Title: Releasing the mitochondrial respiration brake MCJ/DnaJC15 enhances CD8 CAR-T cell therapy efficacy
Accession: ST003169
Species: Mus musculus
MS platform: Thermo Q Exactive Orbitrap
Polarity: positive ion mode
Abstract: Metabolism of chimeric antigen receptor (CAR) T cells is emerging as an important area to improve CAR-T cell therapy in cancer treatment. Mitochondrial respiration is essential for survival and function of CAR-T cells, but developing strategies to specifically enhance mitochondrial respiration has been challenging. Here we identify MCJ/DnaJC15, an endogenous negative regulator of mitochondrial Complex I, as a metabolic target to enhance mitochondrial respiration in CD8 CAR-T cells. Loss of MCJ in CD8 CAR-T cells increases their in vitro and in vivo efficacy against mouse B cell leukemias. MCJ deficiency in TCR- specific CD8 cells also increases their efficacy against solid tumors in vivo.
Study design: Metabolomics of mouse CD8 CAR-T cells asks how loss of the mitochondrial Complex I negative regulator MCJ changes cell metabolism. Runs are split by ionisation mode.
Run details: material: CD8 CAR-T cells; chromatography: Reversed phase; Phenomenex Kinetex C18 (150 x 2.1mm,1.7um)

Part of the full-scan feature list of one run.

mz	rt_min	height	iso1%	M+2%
533.718	3.73	9.8e4	67	-
519.405	3.73	5.4e4	58	-
89.619	3.75	3.8e5	-	-
85.076	3.75	9.4e5	-	-
83.060	3.75	5.6e5	-	-
124.087	3.75	3.6e5	-	-
111.092	3.75	2.2e5	-	-
112.087	3.75	2.0e5	-	-
110.071	3.75	1.3e5	-	-
101.071	3.75	1.2e5	-	-
99.092	3.75	7.8e4	-	-
125.071	3.76	8.1e4	-	-
614.466	3.76	5.0e4	-	-
113.071	3.76	7.1e5	-	-
790.536	3.76	4.2e5	64	-
136.062	3.76	2.6e5	-	-
113.108	3.76	2.3e5	-	-
806.062	3.76	2.3e5	43	23
805.054	3.76	2.2e5	-	-
229.137	3.76	8.6e4	-	-
726.543	3.76	6.3e4	60	-
738.544	3.76	6.2e4	-	-
814.536	3.77	3.7e5	53	-
69.045	3.77	3.5e5	-	-
829.054	3.77	3.4e5	29	-
88.076	3.77	3.1e5	-	-
141.102	3.77	2.1e5	-	-
752.560	3.77	1.8e5	50	-
804.046	3.77	1.7e5	-	-
213.142	3.77	1.4e5	-	-
846.524	3.77	1.1e5	-	-
836.518	3.77	8.8e4	-	-
964.528	3.77	8.5e4	-	-
702.543	3.77	7.5e4	-	-
772.526	3.77	7.3e4	-	-
777.562	3.77	7.1e4	-	-
850.553	3.77	7.0e4	-	-
692.414	3.77	6.8e4	-	-
426.218	3.77	6.0e4	-	-
90.977	3.77	8.5e5	-	-
778.536	3.77	7.8e5	49	-
896.540	3.77	6.0e5	51	19
158.964	3.77	5.4e5	-	-
362.926	3.77	5.1e5	-	-
800.581	3.77	4.5e5	48	-
742.575	3.77	3.9e5	44	-
810.603	3.77	3.4e5	51	25
822.564	3.77	2.9e5	51	-
294.939	3.77	2.8e5	-	-
816.575	3.77	2.6e5	38	87
162.907	3.77	2.5e5	-	-
872.540	3.77	2.4e5	56	29
92.062	3.77	2.3e5	-	-
838.560	3.77	2.3e5	54	-
836.542	3.77	2.2e5	56	-
725.557	3.77	2.1e5	43	18
84.286	3.77	1.8e5	-	-
84.062	3.77	1.8e5	-	-
216.923	3.77	1.7e5	-	-
752.521	3.77	1.6e5	52	-
820.548	3.77	1.5e5	59	-
793.054	3.77	1.5e5	-	-
794.063	3.77	1.4e5	65	-
700.528	3.77	1.4e5	48	-
728.560	3.77	1.3e5	-	-
848.540	3.77	1.3e5	-	-
326.877	3.77	1.2e5	-	-
723.542	3.77	1.2e5	-	-
781.054	3.77	1.2e5	59	-
624.388	3.77	1.2e5	-	-
89.842	3.77	1.1e5	-	-
813.685	3.77	1.1e5	-	-
92.173	3.77	1.1e5	-	-
690.396	3.77	1.0e5	48	-
243.942	3.77	1.0e5	-	-
704.523	3.77	1.0e5	-	-
864.575	3.77	9.8e4	-	-
770.606	3.77	9.1e4	-	-
900.522	3.77	9.0e4	-	-
848.579	3.77	8.9e4	62	-
792.044	3.77	8.7e4	-	-
85.395	3.77	8.0e4	-	-
742.541	3.77	7.9e4	40	-
88.062	3.77	7.8e4	-	-
766.539	3.77	7.6e4	-	-
794.604	3.77	7.6e4	-	-
811.668	3.77	7.4e4	-	-
860.529	3.77	7.3e4	-	-
902.539	3.77	7.3e4	-	-
104.107	3.77	6.8e4	-	-
542.322	3.77	6.7e4	-	-
107.967	3.77	6.6e4	-	-
640.588	3.77	5.7e4	-	-
816.045	3.77	5.6e4	-	-
689.559	3.77	5.6e4	-	-
780.046	3.77	5.4e4	-	-
765.561	3.77	5.1e4	-	-
75.100	3.77	5.0e4	-	-
342.780	3.77	4.9e4	-	-
102.128	3.78	1.3e6	5	-
786.602	3.78	1.2e6	55	17
703.576	3.78	1.0e6	40	8
832.587	3.78	9.8e5	56	18
730.539	3.78	9.5e5	44	-
594.377	3.78	9.1e5	31	-
732.555	3.78	8.7e5	44	-
818.591	3.78	8.7e5	45	13
580.361	3.78	7.6e5	34	-
734.571	3.78	5.2e5	40	-
89.731	3.78	5.2e5	-	-
772.549	3.78	5.0e5	39	-
701.560	3.78	4.9e5	41	-
114.066	3.78	4.9e5	-	-
814.560	3.78	4.7e5	49	65
622.409	3.78	4.4e5	38	-
86.953	3.78	4.3e5	-	-
650.440	3.78	4.2e5	38	-
840.574	3.78	4.1e5	47	-
754.538	3.78	4.1e5	47	-
430.914	3.78	3.8e5	-	-
802.537	3.78	3.7e5	70	-
798.565	3.78	3.7e5	55	-
774.566	3.78	3.6e5	36	22
750.544	3.78	3.6e5	54	-
88.112	3.78	3.5e5	-	-
520.340	3.78	3.2e5	36	-
796.549	3.78	3.0e5	52	-
790.560	3.78	2.9e5	53	-
112.112	3.78	2.9e5	-	-
824.581	3.78	2.8e5	59	-
842.592	3.78	2.6e5	63	25
448.291	3.78	2.5e5	22	-
812.542	3.78	2.5e5	-	-
831.573	3.78	2.4e5	-	-
682.430	3.78	2.3e5	40	-
602.343	3.78	2.3e5	-	-
766.575	3.78	2.3e5	47	-
194.118	3.78	2.2e5	-	-
826.596	3.78	2.2e5	47	28
744.591	3.78	2.1e5	41	-
87.064	3.78	2.1e5	-	-
616.359	3.78	2.0e5	37	-
112.017	3.78	2.0e5	-	-
788.543	3.78	2.0e5	31	-
802.597	3.78	1.9e5	-	-
120.102	3.78	1.9e5	-	-
854.570	3.78	1.9e5	-	-
668.414	3.78	1.8e5	-	-
498.901	3.78	1.8e5	-	-
620.393	3.78	1.8e5	36	-
744.555	3.78	1.8e5	55	-
878.539	3.78	1.7e5	52	-
794.532	3.78	1.6e5	49	-
704.412	3.78	1.6e5	-	-
638.403	3.78	1.6e5	-	-
706.539	3.78	1.5e5	47	-
650.404	3.78	1.5e5	53	-
732.445	3.78	1.5e5	53	-
608.393	3.78	1.5e5	-	-
731.607	3.78	1.4e5	-	-
610.372	3.78	1.4e5	-	-
636.388	3.78	1.3e5	-	-
678.471	3.78	1.2e5	-	-
688.418	3.78	1.2e5	-	-
856.570	3.78	1.1e5	-	-
345.898	3.78	1.1e5	-	-
86.729	3.78	1.1e5	-	-
676.419	3.78	1.1e5	-	-
497.343	3.78	1.0e5	-	-
121.966	3.78	1.0e5	-	-
676.456	3.78	1.0e5	-	-
596.357	3.78	1.0e5	-	-
606.377	3.78	9.8e4	-	-
862.545	3.78	9.7e4	60	-
718.539	3.78	9.6e4	-	-
810.528	3.78	9.4e4	-	-
666.399	3.78	9.0e4	-	-
719.571	3.78	8.8e4	-	-
718.430	3.78	8.0e4	-	-
84.510	3.78	8.0e4	-	-
674.441	3.78	7.9e4	-	-
876.525	3.78	7.7e4	-	-
634.408	3.78	7.7e4	-	-
84.398	3.78	7.5e4	-	-
694.430	3.78	7.5e4	-	-
846.563	3.78	7.5e4	-	-
84.174	3.78	7.4e4	-	-
648.387	3.78	7.4e4	-	-
277.910	3.78	6.9e4	-	-
598.372	3.78	6.8e4	-	-
886.543	3.78	6.1e4	-	-
759.637	3.78	6.0e4	-	-
201.644	3.78	5.5e4	-	-
672.386	3.78	5.4e4	-	-
130.159	3.78	1.1e6	-	-
200.972	3.78	3.3e5	-	-
844.525	3.78	2.2e5	46	-
150.128	3.78	1.6e5	-	-
304.894	3.78	1.2e5	-	-
145.170	3.79	6.8e5	-	-
224.989	3.79	3.0e5	-	-
599.549	3.79	2.4e5	-	-
100.112	3.79	2.2e5	-	-
315.929	3.79	1.8e5	-	-
332.917	3.79	1.1e6	-	-
291.890	3.79	9.2e5	-	-
334.912	3.79	8.8e5	-	-
68.993	3.79	8.7e5	-	-
293.885	3.79	8.1e5	-	-
92.006	3.79	4.9e5	-	-
69.994	3.79	4.8e5	-	-
70.991	3.79	3.9e5	-	-
200.521	3.79	3.7e5	-	-
117.139	3.79	3.5e5	-	-
432.746	3.79	3.0e5	-	-
354.932	3.79	1.8e5	-	-
133.530	3.79	1.3e6	-	-
184.002	3.79	1.3e6	-	-
133.033	3.79	1.2e6	-	-
95.044	3.79	1.1e6	-	-
92.504	3.79	1.1e6	-	-
91.006	3.79	1.1e6	-	-
143.981	3.79	1.1e6	-	-
98.014	3.79	1.1e6	-	-
100.011	3.79	1.0e6	-	-
100.014	3.79	9.7e5	-	-
478.330	3.79	8.9e5	-	-
424.740	3.79	7.2e5	44	-
412.740	3.79	7.0e5	40	-
161.970	3.79	6.7e5	-	-
414.773	3.79	6.7e5	51	-
505.713	3.79	6.6e5	65	-
132.032	3.79	6.2e5	-	-
187.981	3.79	6.2e5	-	-
504.714	3.79	6.0e5	71	-
211.011	3.79	5.5e5	-	-
190.978	3.79	5.2e5	-	-
78.999	3.79	5.1e5	-	-
425.738	3.79	5.1e5	71	-
291.885	3.79	4.7e5	-	-
409.754	3.79	4.6e5	36	-
332.911	3.79	4.4e5	-	-
419.749	3.79	4.0e5	54	-
121.023	3.79	3.9e5	-	-
273.917	3.79	3.9e5	-	-
101.012	3.79	3.8e5	-	-
492.714	3.79	3.7e5	-	-
133.031	3.79	3.5e5	-	-
144.957	3.79	3.4e5	-	-
134.530	3.79	3.4e5	-	-
182.022	3.79	3.3e5	-	-
82.021	3.79	3.2e5	-	-
114.518	3.79	3.2e5	-	-
120.526	3.79	3.1e5	-	-
74.531	3.79	3.1e5	-	-
506.361	3.79	3.1e5	-	-
307.900	3.79	3.1e5	-	-
98.961	3.79	3.0e5	-	-
443.756	3.79	2.9e5	-	-
142.959	3.79	2.8e5	-	-
83.038	3.79	2.7e5	-	-
288.634	3.79	2.3e5	-	-
169.984	3.79	2.2e5	-	-
314.944	3.79	2.1e5	-	-
124.964	3.79	2.0e5	-	-
144.989	3.79	1.9e5	-	-
169.046	3.79	1.8e5	-	-
119.957	3.79	1.7e5	-	-
834.530	3.79	1.6e5	-	-
133.973	3.79	1.6e5	-	-
544.340	3.79	1.3e5	-	-
159.969	3.80	1.3e6	-	-
181.014	3.80	1.1e6	-	-
423.740	3.80	1.1e6	44	-
328.915	3.80	9.8e5	16	-
138.995	3.80	9.7e5	-	-
140.962	3.80	8.8e5	-	-
403.754	3.80	8.7e5	32	-
94.546	3.80	8.0e5	-	-
123.040	3.80	7.4e5	-	-
77.999	3.80	7.0e5	-	-
400.764	3.80	6.9e5	54	-
407.250	3.80	6.7e5	73	-
153.993	3.80	6.6e5	-	-
114.558	3.80	6.4e5	-	-
92.007	3.80	6.4e5	-	-
430.250	3.80	6.2e5	-	-
143.997	3.80	5.7e5	-	-
120.026	3.80	5.0e5	-	-
139.018	3.80	4.6e5	-	-
312.943	3.80	4.5e5	-	-
429.750	3.80	4.4e5	-	-
154.486	3.80	4.2e5	-	-
495.727	3.80	4.0e5	74	-
185.997	3.80	4.0e5	-	-
131.022	3.80	4.0e5	-	-
157.989	3.80	3.9e5	-	-
137.988	3.80	3.8e5	-	-
130.035	3.80	3.6e5	-	-
208.015	3.80	3.2e5	-	-
145.981	3.80	3.2e5	-	-
400.265	3.80	3.1e5	-	-
184.485	3.80	3.1e5	-	-
200.000	3.80	3.0e5	-	-
93.503	3.80	2.9e5	-	-
444.255	3.80	2.9e5	-	-
122.964	3.80	2.9e5	-	-
174.999	3.80	2.8e5	-	-
83.536	3.80	2.8e5	-	-
131.055	3.80	2.8e5	-	-
101.010	3.80	2.7e5	-	-
483.727	3.80	2.7e5	-	-
379.243	3.80	2.6e5	-	-
152.047	3.80	2.6e5	-	-
142.984	3.80	2.5e5	-	-
504.215	3.80	2.5e5	-	-
84.960	3.80	2.3e5	-	-
286.892	3.80	2.2e5	-	-
402.773	3.80	2.2e5	-	-
317.644	3.80	2.1e5	-	-
196.994	3.80	1.9e5	-	-
169.977	3.80	1.7e5	-	-
123.046	3.80	1.5e5	-	-
287.889	3.80	1.3e6	-	-
271.917	3.80	1.1e6	-	-
411.740	3.80	1.0e6	52	-
417.740	3.80	7.7e5	46	-
104.031	3.80	7.3e5	-	-
397.754	3.80	7.1e5	34	-
415.754	3.80	6.9e5	46	-
398.762	3.80	6.7e5	44	-
343.286	3.80	6.7e5	-	-
121.069	3.80	5.8e5	-	-
413.738	3.80	5.6e5	40	-
224.012	3.80	5.3e5	-	-
102.533	3.80	5.0e5	-	-
70.013	3.80	4.4e5	-	-
108.023	3.80	4.3e5	-	-
83.517	3.80	3.9e5	-	-
420.764	3.80	3.6e5	-	-
200.996	3.80	3.4e5	-	-
248.164	3.80	3.4e5	-	-
99.011	3.80	3.3e5	-	-
97.969	3.80	3.3e5	-	-
392.732	3.80	2.9e5	-	-
324.652	3.80	2.8e5	-	-
103.032	3.80	2.6e5	-	-
412.778	3.80	2.6e5	-	-
160.984	3.80	2.6e5	-	-
84.081	3.80	2.6e5	-	-
378.745	3.80	2.5e5	-	-
161.995	3.80	2.5e5	-	-
435.770	3.80	2.4e5	-	-
342.278	3.80	2.3e5	-	-
79.018	3.80	2.3e5	-	-
436.759	3.80	2.2e5	-	-
203.022	3.80	2.2e5	-	-
502.329	3.80	2.1e5	-	-
97.992	3.80	2.0e5	-	-
313.929	3.80	1.4e5	-	-
345.165	3.80	1.2e5	-	-
405.740	3.81	1.0e6	48	-
123.049	3.81	6.1e5	-	-
112.967	3.81	5.1e5	-	-
155.991	3.81	4.4e5	-	-
421.265	3.81	3.1e5	-	-
119.514	3.81	2.3e5	-	-
74.032	3.81	2.0e5	-	-
492.216	3.81	2.0e5	-	-
326.920	3.81	1.8e5	-	-
172.977	3.81	1.5e5	-	-
175.492	3.81	1.5e5	-	-
230.890	3.81	1.5e5	-	-
202.078	3.81	1.1e6	-	-
406.748	3.81	1.0e6	-	-
152.995	3.81	9.0e5	-	-
399.764	3.81	5.8e5	-	-
496.340	3.81	4.3e5	-	-
503.713	3.81	3.9e5	-	-
99.013	3.81	3.9e5	-	-
196.017	3.81	3.2e5	-	-
393.740	3.81	3.0e5	-	-
114.964	3.81	2.6e5	-	-
438.757	3.81	2.4e5	63	-
131.023	3.81	2.2e5	-	-
287.633	3.81	2.1e5	-	-
442.749	3.81	1.8e5	-	-
368.678	3.81	1.5e5	-	-
305.900	3.81	1.3e5	-	-
97.515	3.82	1.2e6	-	-
111.969	3.82	6.1e5	-	-
91.028	3.82	4.7e5	-	-
139.041	3.82	2.1e5	-	-
417.751	3.82	2.0e5	-	-
427.753	3.82	1.7e5	-	-
168.999	3.82	1.6e5	-	-
444.757	3.82	1.4e5	-	-
354.932	3.82	1.3e5	-	-
788.545	3.82	1.3e5	-	-
131.035	3.82	4.2e5	-	-
